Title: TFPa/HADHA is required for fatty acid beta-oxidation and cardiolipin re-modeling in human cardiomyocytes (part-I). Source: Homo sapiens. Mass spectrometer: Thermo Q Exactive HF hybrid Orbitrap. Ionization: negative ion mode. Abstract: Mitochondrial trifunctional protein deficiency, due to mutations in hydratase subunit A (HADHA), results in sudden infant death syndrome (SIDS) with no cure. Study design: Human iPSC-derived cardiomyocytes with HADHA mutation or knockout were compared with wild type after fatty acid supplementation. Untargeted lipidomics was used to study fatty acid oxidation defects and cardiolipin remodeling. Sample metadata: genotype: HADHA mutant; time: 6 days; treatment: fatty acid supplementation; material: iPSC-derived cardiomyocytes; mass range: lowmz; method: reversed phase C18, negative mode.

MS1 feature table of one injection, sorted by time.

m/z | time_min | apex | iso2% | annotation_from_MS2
337.2361 | 2.23 | 3.7e6 | - |
116.9273 | 2.23 | 1.5e6 | - |
255.2328 | 2.23 | 4.0e8 | 2 |
511.4731 | 2.23 | 3.8e6 | 8 |
301.2384 | 2.23 | 3.4e6 | - | C17H33O4-
323.2202 | 2.24 | 1.5e6 | - |
305.2485 | 2.26 | 1.7e7 | 2 | C20H34O2 [M-H]-
405.2225 | 2.31 | 1.1e6 | - |
146.9649 | 2.35 | 1.4e6 | - |
389.2910 | 2.37 | 1.1e6 | - |
116.9273 | 2.39 | 1.1e6 | - |
340.2857 | 2.42 | 3.0e6 | 3 |
331.2645 | 2.43 | 5.0e6 | 3 |
367.2440 | 2.43 | 4.9e6 | 35 |
141.0158 | 2.43 | 4.9e6 | - |
116.9273 | 2.43 | 3.6e6 | - |
316.2412 | 2.43 | 1.8e6 | 36 |
325.1843 | 2.43 | 1.0e6 | - |
281.2485 | 2.44 | 1.0e8 | 2 |
100.9323 | 2.44 | 4.1e6 | - |
363.2518 | 2.44 | 1.3e6 | - |
415.2622 | 2.45 | 1.8e6 | 29 |
439.3066 | 2.45 | 1.5e6 | 4 |
339.2329 | 2.47 | 7.8e6 | 3 |
100.9324 | 2.54 | 2.5e6 | - |
415.3067 | 2.57 | 2.8e6 | 3 |
100.9324 | 2.60 | 1.8e6 | - |
146.9649 | 2.67 | 1.4e6 | - |
307.2644 | 2.67 | 1.5e6 | - |
415.3067 | 2.70 | 1.2e6 | - |
269.2487 | 2.72 | 2.5e6 | - |
239.0594 | 2.80 | 3.4e6 | - |
313.0786 | 2.80 | 1.3e6 | 13 |
389.2910 | 2.82 | 3.4e6 | - |
379.2619 | 2.82 | 1.3e6 | 27 |
403.3065 | 2.83 | 1.2e7 | 3 |
146.9649 | 2.88 | 1.6e6 | - |
116.9273 | 2.93 | 1.2e6 | - |
403.3064 | 2.94 | 1.4e8 | 4 |
389.2909 | 2.94 | 4.5e7 | - |
379.2620 | 2.94 | 1.8e7 | 31 |
367.2440 | 2.94 | 4.4e6 | 31 |
100.9323 | 2.94 | 4.1e6 | - |
269.2485 | 2.94 | 2.0e6 | - |
100.8264 | 2.94 | 1.6e6 | - |
116.9273 | 2.94 | 1.3e6 | - |
141.0159 | 2.95 | 4.1e6 | - |
333.2800 | 3.02 | 7.6e6 | 4 |
146.9649 | 3.05 | 1.3e6 | - |
443.3017 | 3.09 | 2.1e6 | - |
100.9323 | 3.11 | 6.6e6 | - |
116.9273 | 3.11 | 2.5e6 | - |
115.9195 | 3.11 | 2.0e6 | - |
159.9746 | 3.11 | 1.1e6 | - |
283.2641 | 3.12 | 7.3e8 | 2 |
457.3172 | 3.12 | 2.9e7 | 4 |
433.2725 | 3.12 | 1.4e7 | 31 |
367.2440 | 3.12 | 1.4e7 | 34 |
365.2672 | 3.12 | 9.1e6 | 4 |
158.9745 | 3.12 | 8.3e6 | 5 |
567.5359 | 3.12 | 8.2e6 | 8 | C36H71O4-
615.5393 | 3.12 | 6.0e6 | 9 |
589.5182 | 3.12 | 3.4e6 | 8 |
351.2516 | 3.12 | 2.8e6 | - | C19H36NaO4-
394.2629 | 3.12 | 2.6e6 | - |
681.5681 | 3.12 | 1.6e6 | - |
468.3151 | 3.12 | 1.3e6 | - |
139.0059 | 3.12 | 1.3e6 | - |
329.2697 | 3.12 | 6.7e6 | - | C19H37O4-
447.2704 | 3.12 | 1.1e6 | - |
379.2518 | 3.12 | 1.1e6 | - |
417.3222 | 3.15 | 1.4e6 | - |
146.9649 | 3.20 | 1.4e6 | - |
309.2800 | 3.20 | 8.2e6 | 3 |
100.9323 | 3.20 | 3.5e6 | - |
417.3223 | 3.23 | 1.1e7 | 2 |
403.3065 | 3.23 | 3.2e6 | - |
313.0785 | 3.28 | 8.2e6 | - |
165.0399 | 3.28 | 3.0e6 | 8 |
314.0780 | 3.28 | 1.8e6 | - |
239.0594 | 3.28 | 1.6e6 | - |
315.0749 | 3.28 | 1.1e6 | - |
255.2329 | 3.33 | 7.3e6 | 1 |
505.3753 | 3.33 | 4.1e6 | 11 |
463.3284 | 3.33 | 3.6e6 | 8 |
491.3596 | 3.33 | 2.3e6 | 11 |
127.0000 | 3.33 | 2.1e6 | - |
943.3759 | 3.34 | 3.6e7 | 18 |
391.2886 | 3.34 | 2.2e7 | 2 |
377.2728 | 3.34 | 1.6e7 | 4 |
929.3605 | 3.34 | 1.3e7 | 18 |
329.1911 | 3.34 | 2.1e6 | 3 |
449.3125 | 3.34 | 1.8e6 | 6 |
104.8203 | 3.34 | 1.4e6 | - |
433.3354 | 3.34 | 1.2e6 | - |
335.2956 | 3.34 | 2.0e6 | - |
919.3316 | 3.34 | 1.5e6 | 44 |
946.3504 | 3.35 | 1.5e6 | 16 |
127.0001 | 3.37 | 1.6e6 | - |
158.9745 | 3.38 | 4.5e6 | - |
297.2798 | 3.39 | 2.0e6 | - |
447.3846 | 3.44 | 1.4e6 | 5 | C29H51O3-
146.9649 | 3.50 | 1.7e6 | - |
367.2441 | 3.50 | 1.5e6 | - |
817.5040 | 3.53 | 1.1e6 | 12 | PG 40:8, C46H75O10P [M-H]-
146.9649 | 3.63 | 1.1e6 | - |
158.9745 | 3.64 | 5.3e6 | - |
769.5037 | 3.64 | 3.6e6 | 12 | PG 36:4, C42H75O10P [M-H]-
793.5039 | 3.64 | 2.5e6 | 15 | PG 38:6, C44H75O10P [M-H]-
239.0595 | 3.65 | 2.9e6 | - |
729.1791 | 3.65 | 1.4e6 | 58 |
459.3273 | 3.65 | 1.1e6 | - |
165.0400 | 3.66 | 9.1e6 | 7 |
313.0786 | 3.66 | 4.3e6 | - |
311.2957 | 3.67 | 8.9e6 | 2 |
100.9325 | 3.69 | 2.2e6 | - |
743.4882 | 3.71 | 1.0e6 | 14 | PG 34:3, C40H73O10P [M-H]-
337.3114 | 3.72 | 1.4e6 | - |
959.3532 | 3.74 | 1.3e6 | 21 |
1151.7069 | 3.78 | 1.4e6 | 22 |
819.5197 | 3.79 | 3.6e6 | 17 | PG 40:7, C46H77O10P [M-H]-
100.9325 | 3.79 | 2.3e6 | - |
146.9649 | 3.82 | 1.2e6 | - |
795.5194 | 3.86 | 8.0e6 | 14 | PG 38:5, C44H77O10P [M-H]-
745.5039 | 3.86 | 4.8e6 | 13 | PG 34:2, C40H75O10P [M-H]-
100.9324 | 3.86 | 3.6e6 | - |
525.3799 | 3.87 | 1.2e6 | - |
539.3956 | 3.88 | 1.2e6 | - |
821.5352 | 3.90 | 3.4e6 | 15 | PG 40:6, C46H79O10P [M-H]-
771.5194 | 3.92 | 1.6e7 | 12 |
325.3112 | 3.97 | 1.4e6 | - |
857.5200 | 3.98 | 1.5e7 | 15 |
100.9323 | 4.00 | 2.5e6 | - |
883.5357 | 4.04 | 3.4e7 | 16 |
833.5201 | 4.04 | 3.0e6 | 14 | PI 34:2, C43H79O13P [M-H]-
821.5353 | 4.04 | 1.8e6 | 15 | PG 40:6, C46H79O10P [M-H]-
449.3126 | 4.05 | 1.9e6 | - |
797.5352 | 4.05 | 3.6e6 | 15 | PG 38:4, C44H79O10P [M-H]-
239.0594 | 4.07 | 1.1e7 | - |
165.0400 | 4.07 | 6.9e6 | 6 |
223.0279 | 4.07 | 3.5e6 | - |
803.1981 | 4.07 | 2.2e6 | 46 |
313.0786 | 4.07 | 2.1e6 | 16 |
240.0582 | 4.07 | 1.6e6 | - |
241.0563 | 4.07 | 1.1e6 | - |
909.5513 | 4.07 | 1.0e6 | 20 | PI 40:6, C49H83O13P [M-H]-
100.9324 | 4.08 | 3.2e6 | - |
859.5356 | 4.10 | 4.3e6 | 16 | PI 36:3, C45H81O13P [M-H]-
759.5670 | 4.15 | 1.1e6 | 11 | C39H77N2O6P [M+CH3COO]-
797.5351 | 4.17 | 4.8e6 | 15 | PG 38:4, C44H79O10P [M-H]-
409.3113 | 4.17 | 4.0e6 | 6 |
747.5195 | 4.18 | 1.0e7 | 11 | PG 34:1, C40H77O10P [M-H]-
505.3754 | 4.18 | 7.5e6 | 7 |
329.1911 | 4.18 | 5.7e6 | 3 |
927.3814 | 4.18 | 5.6e6 | 19 |
555.1710 | 4.18 | 5.3e6 | 6 |
463.3284 | 4.18 | 4.4e6 | 6 |
515.3955 | 4.18 | 4.2e6 | 5 |
823.5511 | 4.18 | 3.2e6 | 15 | PG 40:5, C46H81O10P [M-H]-
100.9324 | 4.18 | 2.8e6 | - |
146.9649 | 4.18 | 2.5e6 | - |
913.3658 | 4.18 | 1.7e6 | 18 |
903.3369 | 4.18 | 1.5e6 | 47 |
745.5040 | 4.18 | 1.3e6 | - | PG 34:2, C40H75O10P [M-H]-
127.0001 | 4.18 | 1.2e6 | - |
367.2441 | 4.18 | 1.2e6 | 36 |
445.3690 | 4.21 | 1.3e6 | 9 |
134.8935 | 4.22 | 1.1e6 | - |
773.5350 | 4.25 | 4.0e7 | 12 | C42H79O10P [M-H]-
869.5563 | 4.25 | 1.2e6 | 12 | C47H82O12P-
100.9324 | 4.26 | 2.4e6 | - |
339.3268 | 4.28 | 3.3e6 | - |
812.5466 | 4.28 | 1.1e6 | 15 | PC 34:4, C42H76NO8P [M+CH3COO]-
859.5356 | 4.30 | 7.2e6 | 16 | PI 36:3, C45H81O13P [M-H]-
365.3425 | 4.30 | 1.4e6 | - |
809.5199 | 4.31 | 1.6e6 | 17 | PI 32:0, C41H79O13P [M-H]-
799.5510 | 4.33 | 1.6e6 | - | PG 38:3, C44H81O10P [M-H]-
911.5668 | 4.37 | 1.2e6 | 16 | PI 40:5, C49H85O13P [M-H]-
835.5355 | 4.38 | 1.2e7 | 12 | PI 34:1, C43H81O13P [M-H]-
834.5305 | 4.38 | 2.9e6 | - |
885.5511 | 4.44 | 7.0e7 | 16 |
861.5512 | 4.44 | 5.2e6 | 15 | PI 36:2, C45H83O13P [M-H]-
721.5040 | 4.45 | 1.2e6 | 12 | PG 32:0, C38H75O10P [M-H]-
141.0158 | 4.47 | 4.2e6 | - |
911.5669 | 4.48 | 2.8e6 | 15 | PI 40:5, C49H85O13P [M-H]-
838.5603 | 4.48 | 1.9e6 | - | PC 36:5, C44H78NO8P [M+CH3COO]-
747.5196 | 4.50 | 1.8e7 | 11 | PG 34:1, C40H77O10P [M-H]-
810.5305 | 4.50 | 4.3e6 | 16 |
491.3597 | 4.50 | 4.2e6 | - |
825.5673 | 4.50 | 1.3e6 | - | PG 40:4, C46H83O10P [M-H]-
760.5146 | 4.50 | 1.3e6 | - | PS 34:1, C40H76NO10P [M-H]-
239.0594 | 4.53 | 1.5e7 | - |
313.0786 | 4.53 | 6.6e6 | - |
223.0279 | 4.53 | 4.5e6 | - |
165.0400 | 4.53 | 3.9e6 | 8 |
240.0583 | 4.53 | 1.8e6 | 7 |
877.2170 | 4.53 | 1.8e6 | 67 |
241.0563 | 4.53 | 1.6e6 | - |
314.0781 | 4.53 | 1.3e6 | - |
836.5458 | 4.54 | 6.1e6 | - | PS 40:5, C46H80NO10P [M-H]-
840.5773 | 4.56 | 1.3e6 | 13 |
100.9323 | 4.57 | 1.6e6 | - |
492.3622 | 4.57 | 1.5e6 | - |
134.8935 | 4.57 | 1.1e6 | - |
786.5305 | 4.57 | 4.9e6 | - | PS 36:2, C42H78NO10P [M-H]-
100.9323 | 4.59 | 1.3e6 | - |
773.5348 | 4.61 | 2.7e6 | - | PG 36:2, C42H79O10P [M-H]-
761.5825 | 4.62 | 3.8e7 | 12 |
747.5671 | 4.62 | 8.7e6 | 11 |
353.3426 | 4.62 | 1.3e6 | - |
788.5447 | 4.62 | 1.1e6 | 16 |
687.5425 | 4.62 | 1.1e6 | 16 |
762.5094 | 4.64 | 2.2e6 | 12 |
775.5504 | 4.64 | 6.7e6 | 12 | PG 36:1, C42H81O10P [M-H]-
141.0158 | 4.69 | 4.5e6 | - |
134.8935 | 4.69 | 2.2e6 | - |
887.5668 | 4.71 | 8.0e7 | 16 | PI 38:3, C47H85O13P [M-H]-
367.2440 | 4.71 | 1.8e7 | - |
801.5667 | 4.71 | 1.3e7 | 13 | PG 38:2, C44H83O10P [M-H]-
505.3754 | 4.71 | 1.1e7 | 8 |
786.5305 | 4.71 | 8.6e6 | - | PS 36:2, C42H78NO10P [M-H]-
770.5367 | 4.71 | 7.0e6 | 14 | C42H78NO9P [M-H]-
369.2407 | 4.71 | 6.0e6 | - |
861.5511 | 4.71 | 5.3e6 | 21 | PI 36:2, C45H83O13P [M-H]-
775.5515 | 4.71 | 5.1e6 | - | PG 36:1, C42H81O10P [M-H]-
794.5353 | 4.71 | 4.9e6 | 14 |
744.5211 | 4.71 | 3.9e6 | - | C40H76NO9P [M-H]-
774.5328 | 4.71 | 3.2e6 | - |
885.5505 | 4.71 | 2.8e6 | - |
773.5355 | 4.71 | 2.8e6 | - | PG 36:2, C42H79O10P [M-H]-
463.3283 | 4.71 | 2.8e6 | - |
847.5716 | 4.71 | 1.5e6 | - |
812.5459 | 4.72 | 1.1e8 | 14 |
836.5457 | 4.72 | 2.2e7 | 17 | PS 40:5, C46H80NO10P [M-H]-
871.5719 | 4.72 | 8.9e6 | 16 | C47H84O12P-
764.5467 | 4.72 | 7.3e6 | 11 | PC 30:0, C38H76NO8P [M+CH3COO]-
750.5317 | 4.72 | 4.4e6 | 15 | PC 30:0, C38H76NO8P [M+HCOO]-
810.5305 | 4.72 | 4.1e6 | - |
659.5140 | 4.72 | 3.3e6 | - |
760.5148 | 4.72 | 2.9e6 | - |
787.5973 | 4.72 | 2.3e6 | 11 |
820.5492 | 4.72 | 1.2e6 | - |
203.1364 | 4.72 | 1.2e6 | - |
116.9273 | 4.73 | 2.3e6 | - |
377.2729 | 4.74 | 6.9e6 | 3 |
834.5293 | 4.74 | 2.2e6 | - |
773.5822 | 4.74 | 1.0e6 | - |
913.5826 | 4.75 | 3.7e7 | 17 | PI 40:4, C49H87O13P [M-H]-
391.2887 | 4.75 | 2.2e7 | 3 |
897.5875 | 4.75 | 6.5e6 | 13 | C49H86O12P-
331.2674 | 4.75 | 6.0e6 | - |
720.4985 | 4.75 | 5.2e6 | 13 | PE O-36:6, C41H72NO7P [M-H]-
100.9323 | 4.75 | 5.0e6 | - |
368.2471 | 4.75 | 4.1e6 | - |
686.4775 | 4.75 | 3.7e6 | 7 | PE 32:2, C37H70NO8P [M-H]-
325.1842 | 4.75 | 3.2e6 | - |
712.4933 | 4.75 | 2.5e6 | - |
738.5093 | 4.75 | 2.1e6 | - |
139.0059 | 4.75 | 1.8e6 | - |
788.5265 | 4.75 | 1.8e6 | - |
311.1687 | 4.75 | 1.7e6 | - |
244.0645 | 4.75 | 1.6e6 | - |
101.5098 | 4.75 | 1.4e6 | - |
115.9195 | 4.75 | 1.3e6 | - |
839.5607 | 4.75 | 1.3e6 | - |
433.3355 | 4.75 | 1.2e6 | - |
184.0427 | 4.75 | 1.2e6 | - |
339.2000 | 4.75 | 1.2e6 | - |
158.9381 | 4.75 | 1.1e6 | - |
394.2630 | 4.76 | 4.2e6 | - |
746.5132 | 4.76 | 3.2e6 | 17 |
761.5342 | 4.76 | 2.3e6 | 13 |
762.5075 | 4.76 | 2.2e6 | 9 | PE 38:6, C43H74NO8P [M-H]-
158.9745 | 4.77 | 8.1e6 | - |
141.0158 | 4.77 | 4.5e6 | - |
777.5504 | 4.77 | 1.2e6 | - |
134.8935 | 4.78 | 1.5e6 | - |
887.5668 | 4.82 | 5.4e7 | 15 | PI 38:3, C47H85O13P [M-H]-
840.5770 | 4.84 | 2.2e7 | 15 |
826.5619 | 4.84 | 4.3e6 | 15 |
838.5614 | 4.87 | 8.8e6 | - |
788.5233 | 4.87 | 1.1e6 | - | PE 40:7, C45H76NO8P [M-H]-
790.5617 | 4.88 | 6.9e6 | 13 |
812.5460 | 4.88 | 3.8e6 | - |
746.5143 | 4.89 | 6.7e6 | 11 |
852.5772 | 4.90 | 1.5e6 | 19 | PC 38:5, C46H82NO8P [M+HCOO]-
866.5931 | 4.90 | 7.8e6 | 16 | PC 38:5, C46H82NO8P [M+CH3COO]-
863.5667 | 4.91 | 9.0e6 | 14 | PI 36:1, C45H85O13P [M-H]-
816.5774 | 4.93 | 2.3e7 | 13 | PC 34:2, C42H80NO8P [M+CH3COO]-
802.5617 | 4.93 | 4.7e6 | 13 | PC 34:2, C42H80NO8P [M+HCOO]-
738.5093 | 4.96 | 5.5e6 | - | PE 36:4, C41H74NO8P [M-H]-
788.5460 | 4.97 | 3.7e7 | - |
367.3581 | 4.97 | 6.6e6 | 5 |
749.5348 | 5.00 | 5.3e7 | 12 | PG 34:0, C40H79O10P [M-H]-
842.5928 | 5.00 | 1.0e7 | 15 |
828.5773 | 5.00 | 2.2e6 | 18 |
764.5247 | 5.02 | 1.7e7 | 13 | PE 38:5, C43H76NO8P [M-H]-
313.0786 | 5.02 | 1.1e7 | - |
223.0279 | 5.02 | 2.4e6 | - |
314.0781 | 5.02 | 2.3e6 | - |
297.0470 | 5.02 | 1.2e6 | - |
239.0594 | 5.03 | 8.0e6 | - |
165.0399 | 5.03 | 6.5e6 | 7 |
315.0748 | 5.03 | 1.4e6 | - |
567.5110 | 5.04 | 1.3e7 | 9 | C34H67N2O4-
553.4955 | 5.04 | 6.3e6 | 8 | C33H65N2O4-
775.5506 | 5.04 | 4.3e6 | - | PG 36:1, C42H81O10P [M-H]-
570.4856 | 5.04 | 1.4e6 | 9 |
746.5143 | 5.07 | 2.9e6 | 16 |
714.5090 | 5.07 | 1.8e6 | 12 | PE 34:2, C39H74NO8P [M-H]-
824.5826 | 5.09 | 3.3e6 | - |
842.5929 | 5.10 | 7.8e6 | 15 |
814.5614 | 5.10 | 3.3e6 | - | PS 38:2, C44H82NO10P [M-H]-
134.8935 | 5.10 | 2.9e6 | - |
828.5775 | 5.10 | 2.2e6 | 13 |
802.5622 | 5.10 | 1.4e6 | - | PC 34:2, C42H80NO8P [M+HCOO]-
740.5250 | 5.11 | 8.2e6 | 11 | PE 36:3, C41H76NO8P [M-H]-
772.5298 | 5.11 | 5.4e6 | 15 | C45H76NO7P [M-H]-
158.9745 | 5.11 | 5.0e6 | 3 |
429.3738 | 5.11 | 1.8e6 | 6 |
838.5607 | 5.11 | 1.6e6 | - |
445.3689 | 5.11 | 1.6e6 | 4 |
100.9324 | 5.12 | 2.6e6 | - |
889.5826 | 5.14 | 1.1e6 | 15 | PI 38:2, C47H87O13P [M-H]-
850.5982 | 5.15 | 1.8e6 | - |
491.3597 | 5.15 | 3.9e6 | - |
868.6087 | 5.17 | 1.9e6 | 16 | PC 38:4, C46H84NO8P [M+CH3COO]-
826.5984 | 5.18 | 3.0e6 | 7 | C46H85NO9P-
852.6136 | 5.23 | 1.3e6 | 12 | C46H84NO7P [M+CH3COO]-
722.5141 | 5.24 | 8.6e7 | 12 | C41H74NO7P [M-H]-
915.5983 | 5.24 | 3.9e6 | 15 | PI 40:3, C49H89O13P [M-H]-
100.9324 | 5.24 | 2.3e6 | - |
772.5519 | 5.26 | 1.8e6 | - |
748.5296 | 5.27 | 1.1e8 | 12 | C43H76NO7P [M-H]-
789.6139 | 5.27 | 1.4e7 | 14 | C41H83N2O6P [M+CH3COO]-
842.5899 | 5.27 | 7.2e6 | 12 |
775.5980 | 5.27 | 2.6e6 | 12 | SM 36:1;O2, C41H83N2O6P [M+HCOO]-
868.6084 | 5.27 | 2.1e6 | 16 | PC 38:4, C46H84NO8P [M+CH3COO]-
828.5776 | 5.27 | 1.4e6 | - |
187.1323 | 5.27 | 1.2e6 | - |
581.5269 | 5.27 | 1.1e6 | 7 | C35H69N2O4-
792.5773 | 5.33 | 2.7e7 | 12 |
840.5771 | 5.33 | 1.8e7 | - |
473.4001 | 5.33 | 9.3e6 | 6 | C31H53O3-
774.5454 | 5.33 | 6.6e6 | - | C45H78NO7P [M-H]-
778.5617 | 5.33 | 5.0e6 | 12 |
519.4059 | 5.33 | 1.1e6 | - |
381.3738 | 5.33 | 1.3e6 | - |
581.5269 | 5.35 | 1.6e6 | 7 | C35H69N2O4-
698.5140 | 5.38 | 7.2e6 | 12 | C39H74NO7P [M-H]-
751.5476 | 5.39 | 3.0e6 | 2 |
818.5930 | 5.40 | 8.2e7 | 14 |
804.5774 | 5.40 | 1.1e7 | 13 |
724.5298 | 5.41 | 1.4e7 | 11 | C41H76NO7P [M-H]-
740.5250 | 5.41 | 1.2e7 | 12 | PE 36:3, C41H76NO8P [M-H]-
790.5405 | 5.41 | 7.2e6 | - | C45H78NO8P [M-H]-
776.5543 | 5.41 | 1.1e6 | - |
736.5299 | 5.43 | 6.4e6 | 13 |
141.0158 | 5.43 | 3.2e6 | - |
868.6086 | 5.45 | 4.5e6 | 17 | PC 38:4, C46H84NO8P [M+CH3COO]-
792.5548 | 5.45 | 3.6e6 | 14 | PE 40:5, C45H80NO8P [M-H]-
690.5085 | 5.45 | 1.1e6 | 13 | PE 32:0, C37H74NO8P [M-H]-
766.5404 | 5.46 | 1.6e7 | 13 |
844.6085 | 5.48 | 2.1e7 | 14 | PC 36:2, C44H84NO8P [M+CH3COO]-
596.5266 | 5.48 | 2.5e7 | 9 | Cer 34:1;O2, C34H67NO3 [M+CH3COO]-
582.5109 | 5.48 | 1.0e7 | 9 | C35H68NO5-
830.5931 | 5.48 | 3.9e6 | 14 | PC 36:2, C44H84NO8P [M+HCOO]-
572.4819 | 5.48 | 2.4e6 | 33 |
599.5011 | 5.48 | 1.7e6 | 10 |
536.5048 | 5.48 | 1.6e6 | 7 |
716.5247 | 5.52 | 1.8e7 | 11 | PE 34:1, C39H76NO8P [M-H]-
736.5297 | 5.53 | 1.8e6 | 10 |
165.0399 | 5.56 | 8.5e6 | 7 |
239.0594 | 5.56 | 6.4e6 | - |
313.0786 | 5.56 | 6.2e6 | - |
223.0279 | 5.56 | 2.0e6 | - |
314.0781 | 5.56 | 1.3e6 | - |
816.5774 | 5.56 | 1.8e6 | - | PS 38:1, C44H84NO10P [M-H]-
766.5403 | 5.57 | 5.8e7 | 13 |
100.9323 | 5.59 | 1.6e6 | - |
742.5407 | 5.60 | 2.8e7 | 11 |
792.5559 | 5.60 | 5.8e6 | 15 | PE 40:5, C45H80NO8P [M-H]-
622.5422 | 5.60 | 3.1e6 | - |
158.9745 | 5.60 | 2.2e6 | - |
608.5268 | 5.60 | 1.9e6 | 7 | C37H70NO5-
358.1513 | 5.60 | 1.5e6 | 8 |
776.5830 | 5.61 | 1.5e6 | - | PC O-32:1, C40H80NO7P [M+CH3COO]-
100.9323 | 5.63 | 1.6e6 | - |
491.3597 | 5.63 | 3.4e6 | 6 |
449.3126 | 5.63 | 1.6e6 | - |
802.5981 | 5.67 | 2.5e6 | - |
774.5454 | 5.69 | 2.4e6 | - |
595.5425 | 5.70 | 7.3e7 | 8 | C36H71N2O4-
581.5268 | 5.70 | 4.8e7 | 8 | C35H69N2O4-
750.5454 | 5.70 | 2.4e7 | 14 |
724.5298 | 5.70 | 1.3e7 | 12 |
598.5172 | 5.70 | 7.5e6 | 9 |
571.4980 | 5.70 | 4.4e6 | 29 |
695.5042 | 5.70 | 2.1e6 | 19 |
535.5207 | 5.70 | 2.1e6 | 11 | C34H67N2O2-
